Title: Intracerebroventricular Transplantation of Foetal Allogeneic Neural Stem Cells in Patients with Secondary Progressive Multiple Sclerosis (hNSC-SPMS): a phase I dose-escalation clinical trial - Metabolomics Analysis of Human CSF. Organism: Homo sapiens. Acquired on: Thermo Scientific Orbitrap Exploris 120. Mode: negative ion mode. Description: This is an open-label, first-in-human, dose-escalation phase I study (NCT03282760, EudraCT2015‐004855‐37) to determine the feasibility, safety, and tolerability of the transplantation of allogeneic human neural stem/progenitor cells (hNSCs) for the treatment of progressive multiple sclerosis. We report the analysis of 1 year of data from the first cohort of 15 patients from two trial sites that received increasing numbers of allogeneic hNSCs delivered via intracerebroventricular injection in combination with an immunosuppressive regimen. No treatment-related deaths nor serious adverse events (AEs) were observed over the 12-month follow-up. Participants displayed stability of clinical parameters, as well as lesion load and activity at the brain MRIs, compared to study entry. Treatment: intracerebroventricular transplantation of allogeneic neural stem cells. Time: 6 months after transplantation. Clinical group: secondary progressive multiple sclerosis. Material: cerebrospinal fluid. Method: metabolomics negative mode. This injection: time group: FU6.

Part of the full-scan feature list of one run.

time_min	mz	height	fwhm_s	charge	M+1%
1.91	253.145	3.5e5	2	-	-
1.91	199.134	2.6e5	5	-	-
1.91	136.017	9.3e4	1	-	-
1.91	387.203	7.9e4	3	-	-
1.91	209.004	5.9e4	6	-	-
1.91	68.996	7.8e4	4	-	-
1.91	263.132	7.7e4	1	-	-
1.92	279.013	8.0e5	1	-	-
1.92	301.006	7.8e5	1	-	-
1.92	228.994	4.1e5	1	-	-
1.92	243.160	3.9e5	1	-	-
1.92	135.045	3.4e5	3	-	-
1.92	289.041	2.5e5	2	-	-
1.92	118.927	2.3e5	16	-	-
1.92	302.005	1.6e5	1	-	-
1.92	303.003	1.1e5	2	-	-
1.92	338.060	1.1e5	4	-	-
1.92	283.137	9.0e4	1	-	-
1.92	256.846	8.8e4	6	-	-
1.92	94.925	8.4e4	2	-	-
1.92	267.124	8.0e4	1	-	-
1.92	132.992	6.2e5	1	-	-
1.92	375.025	1.6e5	2	-	-
1.92	119.947	1.3e5	4	-	-
1.92	136.863	1.1e5	4	-	-
1.92	174.887	9.0e4	4	-	-
1.92	298.047	8.1e4	2	-	-
1.92	181.087	6.4e4	12	-	-
1.92	150.009	1.2e6	1	-	-
1.92	212.046	8.5e5	1	-	-
1.92	91.022	4.8e5	1	-	-
1.92	74.991	2.5e5	1	-	-
1.92	521.137	2.4e5	16	-	-
1.92	345.050	2.2e5	9	-	-
1.92	156.991	1.5e5	11	-	-
1.92	201.906	1.1e5	4	-	-
1.92	335.021	9.8e4	6	-	-
1.92	124.040	9.6e4	51	-	-
1.92	314.083	9.2e4	4	-	-
1.92	345.172	9.1e4	2	-	-
1.92	142.975	7.8e4	8	-	-
1.93	300.026	7.7e5	3	1	10
1.93	353.014	5.4e5	2	1	19
1.93	359.065	4.8e5	8	-	-
1.93	309.138	3.8e5	1	-	-
1.93	235.119	2.2e5	1	-	-
1.93	142.020	1.8e5	12	-	-
1.93	273.075	1.6e5	4	-	-
1.93	146.966	1.5e5	9	-	-
1.93	380.033	1.4e5	1	-	-
1.93	479.301	1.3e5	1	-	-
1.93	317.037	1.3e5	2	-	-
1.93	315.145	1.2e5	4	-	-
1.93	193.087	1.2e5	2	-	-
1.93	155.071	9.0e4	9	-	-
1.93	361.062	8.6e4	3	-	-
1.93	329.161	7.4e4	8	-	-
1.93	262.098	5.6e5	1	-	-
1.93	237.062	4.5e5	1	-	-
1.93	160.936	3.0e5	18	-	-
1.93	309.154	2.7e5	2	-	-
1.93	177.041	1.8e5	1	-	-
1.93	167.020	1.8e5	2	-	-
1.93	375.166	1.3e5	2	-	-
1.93	143.071	1.1e5	29	-	-
1.93	261.985	1.0e5	7	-	-
1.93	403.306	9.2e4	6	-	-
1.93	118.933	9.1e4	14	-	-
1.93	251.129	8.3e4	2	-	-
1.93	209.103	8.2e4	7	-	-
1.93	523.134	8.1e4	4	-	-
1.93	331.176	7.8e4	2	-	-
1.93	162.104	7.7e4	10	-	-
1.93	205.087	7.6e4	3	-	-
1.93	284.103	6.0e4	6	-	-
1.94	227.041	4.2e5	1	-	-
1.94	181.036	3.8e5	1	-	-
1.94	295.086	1.7e5	9	-	-
1.94	155.002	1.7e5	19	-	-
1.94	136.863	1.3e5	2	-	-
1.94	358.993	1.2e5	2	-	-
1.94	243.054	9.2e4	1	-	-
1.94	111.045	8.8e4	1	-	-
1.94	228.991	8.5e4	12	-	-
1.94	146.035	7.2e4	13	-	-
1.94	342.200	6.3e4	5	-	-
1.94	305.032	1.0e6	1	-	-
1.94	279.013	8.2e5	1	-	-
1.94	291.016	7.4e5	1	-	-
1.94	222.121	6.8e5	11	-	-
1.94	226.007	6.1e5	1	-	-
1.94	301.006	5.6e5	1	-	-
1.94	144.046	4.7e5	2	-	-
1.94	244.035	4.2e5	1	-	-
1.94	288.044	4.1e5	1	-	-
1.94	227.022	3.8e5	1	-	-
1.94	269.034	3.7e5	1	-	-
1.94	278.015	3.3e5	1	-	-
1.94	329.197	3.0e5	2	-	-
1.94	253.093	2.0e5	10	-	-
